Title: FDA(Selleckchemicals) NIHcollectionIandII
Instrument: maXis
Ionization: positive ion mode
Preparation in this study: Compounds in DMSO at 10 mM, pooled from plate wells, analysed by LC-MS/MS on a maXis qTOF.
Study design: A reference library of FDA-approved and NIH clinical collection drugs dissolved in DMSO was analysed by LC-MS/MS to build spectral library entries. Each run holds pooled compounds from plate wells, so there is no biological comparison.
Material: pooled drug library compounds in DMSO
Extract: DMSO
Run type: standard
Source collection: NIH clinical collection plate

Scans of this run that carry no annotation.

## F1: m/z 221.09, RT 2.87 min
136.57 21
164.09 27
165.08 24
173.09 26
178.08 28
184.56 28
213.58 226
214.08 76
214.58 25
221.09 999

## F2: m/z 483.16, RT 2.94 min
271.03 114
271.08 74
273.04 672
274.05 235
275.04 308
291.05 398
292.05 72
293.05 202
294.06 109
483.16 999

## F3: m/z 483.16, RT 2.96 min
155.09 124
244.02 168
245.02 121
271.03 145
273.04 999
274.05 201
275.04 398
291.06 597
293.05 288
483.16 989

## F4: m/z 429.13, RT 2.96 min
273.10 104
288.13 111
338.11 123
341.09 115
351.08 117
397.08 431
398.09 121
412.10 999
413.10 390
429.13 670

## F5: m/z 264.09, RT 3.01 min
167.07 78
172.12 78
178.09 99
211.06 119
215.11 100
226.94 87
226.99 83
245.16 102
248.07 87
264.08 999

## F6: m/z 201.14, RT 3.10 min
115.06 77
122.06 181
128.95 73
131.09 75
132.06 73
150.97 153
169.96 75
185.11 87
201.11 73
201.14 999

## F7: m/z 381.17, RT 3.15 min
222.44 29
226.11 30
277.17 26
307.97 30
317.06 25
326.18 26
350.08 37
358.03 27
369.46 34
381.17 999

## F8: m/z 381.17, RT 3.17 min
140.96 17
160.09 20
229.18 17
253.18 17
289.77 19
328.35 17
380.92 19
381.02 18
381.09 19
381.17 999

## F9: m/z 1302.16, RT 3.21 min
289.70 88
381.17 371
382.16 82
383.18 94
399.17 144
801.90 86
943.99 999
944.13 90
944.99 280
949.25 84

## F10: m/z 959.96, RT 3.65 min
434.96 78
536.84 64
590.77 84
672.90 73
749.64 67
785.80 67
821.34 61
921.36 76
955.47 76
959.96 999

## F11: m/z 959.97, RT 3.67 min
152.97 60
647.29 59
717.66 59
717.94 63
787.40 63
830.06 56
843.86 56
894.41 56
959.82 57
959.96 999

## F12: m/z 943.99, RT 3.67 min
107.97 69
175.96 71
223.13 69
301.07 89
716.16 79
779.77 68
834.15 63
880.13 68
885.74 73
943.99 999

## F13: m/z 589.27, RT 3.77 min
200.07 28
277.09 253
278.09 104
332.31 32
335.09 25
335.17 999
335.24 26
336.18 256
337.18 32
459.21 41

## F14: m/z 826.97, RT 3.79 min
442.95 541
443.96 242
444.95 999
446.95 542
460.96 244
462.96 797
463.96 225
464.96 448
824.97 699
826.97 692

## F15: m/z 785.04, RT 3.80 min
336.28 51
403.01 999
404.02 262
405.01 744
406.01 147
407.01 247
408.02 79
432.96 44
637.82 39
669.32 45

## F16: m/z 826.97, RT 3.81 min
442.95 333
443.96 174
444.95 999
445.96 427
446.95 858
460.96 457
462.96 797
464.96 369
824.98 666
826.97 719

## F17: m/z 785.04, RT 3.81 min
141.36 63
294.63 63
327.23 57
403.01 999
404.02 207
405.01 829
406.01 210
407.00 257
423.02 59
423.93 59

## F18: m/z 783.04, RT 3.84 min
402.85 85
403.01 999
404.02 229
405.01 732
406.00 162
407.01 174
423.03 70
502.43 85
676.30 94
694.72 85

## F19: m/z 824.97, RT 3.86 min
442.95 674
443.96 274
444.95 999
445.95 150
446.95 348
460.96 651
462.96 761
464.96 261
822.98 395
824.98 703

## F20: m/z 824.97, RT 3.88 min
442.95 458
443.96 196
444.95 999
445.96 245
446.95 270
460.96 433
462.96 819
464.96 201
822.98 343
824.97 901

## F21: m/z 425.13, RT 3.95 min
126.02 78
156.99 65
193.05 60
259.96 94
315.06 70
341.49 63
355.91 78
381.03 113
383.03 140
425.14 999

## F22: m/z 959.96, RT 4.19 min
135.01 76
142.93 60
329.20 69
748.31 85
757.69 59
766.79 62
776.65 59
838.27 60
875.70 75
959.96 999

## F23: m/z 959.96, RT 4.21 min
190.05 65
317.01 65
358.82 60
451.23 63
496.84 63
693.74 68
699.75 58
895.74 62
912.40 65
959.97 999

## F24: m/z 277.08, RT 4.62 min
161.04 113
179.11 61
187.03 59
195.91 79
198.93 55
199.15 53
231.09 80
263.07 130
277.08 999
277.18 118

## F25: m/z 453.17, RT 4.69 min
190.02 37
237.21 35
240.87 32
301.03 33
337.21 40
339.90 31
399.52 39
453.16 999

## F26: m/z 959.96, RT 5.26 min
207.10 51
583.03 51
635.37 60
696.82 47
783.27 45
797.19 54
872.71 49
879.87 51
896.65 47
959.97 999

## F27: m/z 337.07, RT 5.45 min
108.99 59
133.29 58
189.05 67
215.06 95
226.94 62
281.23 70
295.91 88
337.07 999
337.22 77
337.29 58

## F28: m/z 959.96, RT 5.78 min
226.95 52
524.20 44
703.32 54
755.83 60
784.35 72
804.12 54
864.13 46
869.73 59
907.67 74
959.96 999

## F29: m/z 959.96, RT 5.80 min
226.95 46
317.97 54
494.84 51
714.82 51
827.88 53
843.25 49
872.21 43
873.24 43
952.95 50
959.97 999

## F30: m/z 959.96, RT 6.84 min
266.16 54
466.33 58
656.64 61
675.78 60
702.86 62
838.70 65
864.37 73
870.07 69
871.63 58
959.96 999
